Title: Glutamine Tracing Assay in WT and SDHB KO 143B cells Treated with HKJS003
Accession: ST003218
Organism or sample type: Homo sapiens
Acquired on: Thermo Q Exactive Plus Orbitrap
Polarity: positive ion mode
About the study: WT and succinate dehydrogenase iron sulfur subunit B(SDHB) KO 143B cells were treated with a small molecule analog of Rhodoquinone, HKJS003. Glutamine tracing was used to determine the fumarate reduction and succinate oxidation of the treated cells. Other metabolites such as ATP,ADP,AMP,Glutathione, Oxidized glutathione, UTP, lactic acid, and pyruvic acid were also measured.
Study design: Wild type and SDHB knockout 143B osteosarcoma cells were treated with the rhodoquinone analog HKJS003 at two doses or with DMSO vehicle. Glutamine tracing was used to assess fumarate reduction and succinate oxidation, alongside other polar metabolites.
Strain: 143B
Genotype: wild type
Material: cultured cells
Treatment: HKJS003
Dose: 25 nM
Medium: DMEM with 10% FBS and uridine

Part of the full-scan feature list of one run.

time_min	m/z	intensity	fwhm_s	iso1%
7.52	313.108	6.4e4	14	-
7.52	287.044	5.7e4	10	-
7.52	200.008	4.5e4	20	-
7.52	707.076	3.9e4	9	-
7.55	711.070	3.3e5	13	-
7.55	338.050	2.2e5	13	-
7.55	717.062	1.9e5	13	-
7.55	340.047	1.8e5	14	-
7.55	709.073	1.7e5	12	-
7.55	444.057	1.6e5	13	-
7.55	499.058	1.4e5	13	-
7.55	497.060	1.2e5	10	-
7.55	308.091	1.2e5	14	-
7.55	177.044	1.1e5	12	-
7.55	448.051	1.1e5	13	-
7.55	342.044	8.5e4	13	-
7.55	391.054	8.5e4	10	-
7.55	212.105	7.6e4	12	-
7.55	393.051	7.4e4	14	-
7.55	719.058	7.4e4	13	-
7.55	503.051	6.0e4	13	-
7.55	283.050	5.4e4	13	-
7.55	450.048	4.9e4	10	-
7.55	395.048	4.5e4	9	-
7.55	198.965	4.5e4	22	-
7.55	314.105	4.0e4	13	-
7.55	264.108	4.0e4	10	-
7.55	183.169	3.6e4	13	-
7.55	181.038	3.3e4	9	-
7.55	111.044	3.1e4	9	-
7.55	721.055	2.7e4	7	-
7.55	158.981	2.6e4	16	-
7.55	720.020	2.5e4	10	-
7.57	212.087	6.8e4	19	-
7.57	287.060	4.3e4	6	-
7.57	164.144	3.5e4	26	-
7.57	139.076	3.1e4	13	-
7.57	184.133	3.1e4	14	-
7.60	384.150	1.4e5	14	-
7.60	204.087	1.3e5	19	-
7.60	274.092	1.2e5	19	-
7.60	214.099	9.4e4	30	-
7.60	138.055	9.0e4	14	-
7.60	222.098	6.9e4	19	-
7.60	213.094	6.3e4	26	-
7.60	194.010	6.1e4	22	-
7.60	196.073	5.3e4	16	-
7.60	118.069	5.1e4	20	-
7.60	552.061	4.6e4	10	-
7.60	304.087	4.5e4	9	-
7.60	241.130	4.1e4	12	-
7.60	164.930	4.1e4	43	-
7.60	152.983	3.8e4	19	-
7.60	332.118	3.6e4	7	-
7.60	232.170	3.5e4	19	-
7.60	159.100	3.4e4	39	-
7.60	143.118	3.0e4	16	-
7.60	222.149	2.9e4	12	-
7.60	380.337	2.9e4	20	-
7.60	103.132	2.7e4	9	-
7.62	282.119	1.4e5	12	-
7.62	271.133	6.4e4	19	-
7.62	271.146	5.8e4	16	-
7.62	366.140	5.4e4	14	-
7.62	288.153	4.7e4	14	-
7.62	130.050	4.2e4	22	-
7.62	200.165	3.9e4	38	-
7.62	138.907	3.7e4	9	-
7.62	687.202	3.5e4	20	-
7.62	163.076	2.6e4	7	-
7.64	239.139	2.5e5	33	15
7.64	429.208	1.2e5	17	-
7.64	142.948	6.3e4	69	-
7.64	152.107	5.7e4	62	-
7.64	136.079	5.6e4	19	-
7.64	391.284	4.9e4	65	-
7.64	200.201	3.0e4	13	-
7.64	282.146	2.7e4	7	-
7.67	141.007	5.9e4	29	-
7.67	216.981	4.7e4	33	-
7.67	183.102	2.6e4	9	-
7.69	284.197	1.1e5	19	-
7.69	130.154	5.0e4	16	-
7.69	257.952	4.9e4	6	-
7.69	241.020	4.5e4	6	-
7.69	150.078	3.4e4	7	-
7.69	174.088	2.9e4	10	-
7.69	133.086	2.8e4	16	-
7.72	221.988	9.5e4	7	-
7.72	141.051	8.6e4	14	-
7.72	428.276	7.8e4	20	-
7.72	165.068	5.8e4	17	-
7.72	130.165	4.6e4	13	-
7.72	222.112	4.2e4	10	-
7.72	388.254	3.3e4	14	-
7.72	304.101	2.9e4	9	-
7.72	163.123	2.6e4	12	-
7.74	191.103	6.5e4	14	-
7.74	363.028	6.3e4	7	-
7.74	205.119	4.8e4	10	-
7.74	560.471	4.8e4	14	-
7.74	280.163	3.4e4	20	-
7.74	113.091	2.9e4	12	-
7.74	126.055	2.9e4	22	-
7.77	132.077	3.3e5	4	-
7.77	283.075	2.4e5	14	-
7.77	424.116	2.1e5	13	-
7.77	148.043	2.0e5	10	-
7.77	180.004	1.8e5	16	-
7.77	311.139	1.5e5	12	-
7.77	440.092	5.7e4	9	-
7.77	321.043	5.2e4	12	-
7.77	354.077	4.5e4	7	-
7.77	82.014	3.9e4	9	-
7.77	324.217	3.8e4	16	-
7.77	279.048	3.7e4	7	-
7.77	216.160	3.3e4	17	-
7.77	233.091	3.1e4	6	-
7.79	176.092	1.9e5	13	-
7.79	157.989	1.6e5	34	-
7.79	177.069	1.5e5	12	-
7.79	332.095	1.4e5	13	-
7.79	106.087	1.4e5	19	-
7.79	310.114	1.2e5	13	-
7.79	173.041	9.5e4	12	-
7.79	292.103	7.6e4	12	-
7.79	261.121	6.7e4	13	-
7.79	120.060	6.5e4	9	-
7.79	250.086	5.9e4	12	-
7.79	353.123	5.7e4	7	-
7.79	211.109	5.4e4	19	-
7.79	223.169	5.1e4	183	-
7.79	274.071	4.5e4	10	-
7.79	147.162	3.5e4	12	-
7.79	183.169	3.3e4	12	-
7.81	252.144	2.5e5	13	-
7.81	402.134	2.3e5	13	27
7.81	146.081	2.3e5	17	-
7.81	214.012	2.1e5	14	-
7.81	161.092	1.7e5	10	-
7.81	274.187	1.3e5	13	-
7.81	139.988	1.2e5	19	-
7.81	338.182	1.2e5	10	-
7.81	194.085	1.1e5	45	-
7.81	458.066	1.1e5	9	-
7.81	244.079	1.1e5	13	-
7.81	446.110	1.0e5	10	-
7.81	299.053	7.6e4	12	-
7.81	206.991	7.4e4	10	-
7.81	150.092	5.8e4	142	-
7.81	241.180	5.8e4	218	-
7.81	275.104	5.6e4	10	-
7.81	212.064	5.6e4	13	-
7.81	187.108	5.4e4	10	-
7.81	215.010	5.0e4	10	-
7.81	349.118	4.8e4	20	-
7.81	405.200	4.4e4	10	-
7.81	178.159	3.4e4	46	-
7.84	194.103	2.8e5	16	-
7.84	246.181	2.3e5	10	-
7.84	198.043	1.9e5	13	-
7.84	75.064	1.9e5	12	-
7.84	84.045	1.8e5	14	-
7.84	414.102	1.5e5	9	-
7.84	317.025	1.3e5	12	-
7.84	261.093	1.3e5	12	-
7.84	196.064	1.2e5	9	-
7.84	121.063	1.2e5	10	-
7.84	401.215	1.2e5	13	-
7.84	391.102	1.1e5	10	-
7.84	193.095	1.1e5	12	-
7.84	230.045	9.8e4	9	-
7.84	217.067	9.1e4	13	-
7.84	565.156	8.5e4	12	-
7.84	375.117	8.1e4	14	-
7.84	119.086	7.3e4	19	-
7.84	396.129	6.8e4	7	-
7.84	437.082	6.8e4	9	-
7.84	422.106	6.7e4	13	-
7.84	494.163	6.6e4	7	-
7.84	330.097	6.5e4	7	-
7.84	310.176	6.4e4	9	-
7.84	286.238	5.2e4	62	-
7.84	438.079	5.1e4	6	-
7.84	307.027	4.8e4	7	-
7.84	377.229	4.4e4	55	-
7.84	339.264	3.9e4	14	-
7.84	357.147	3.8e4	16	-
7.86	180.062	2.1e5	17	-
7.86	146.980	1.9e5	29	-
7.86	251.017	1.5e5	13	-
7.86	74.099	1.3e5	30	-
7.86	666.133	1.3e5	10	-
7.86	436.084	1.2e5	10	-
7.86	98.061	1.0e5	13	-
7.86	385.004	9.5e4	12	-
7.86	143.082	9.2e4	16	-
7.86	295.044	7.9e4	7	-
7.86	216.008	7.6e4	16	-
7.86	105.045	7.2e4	13	-
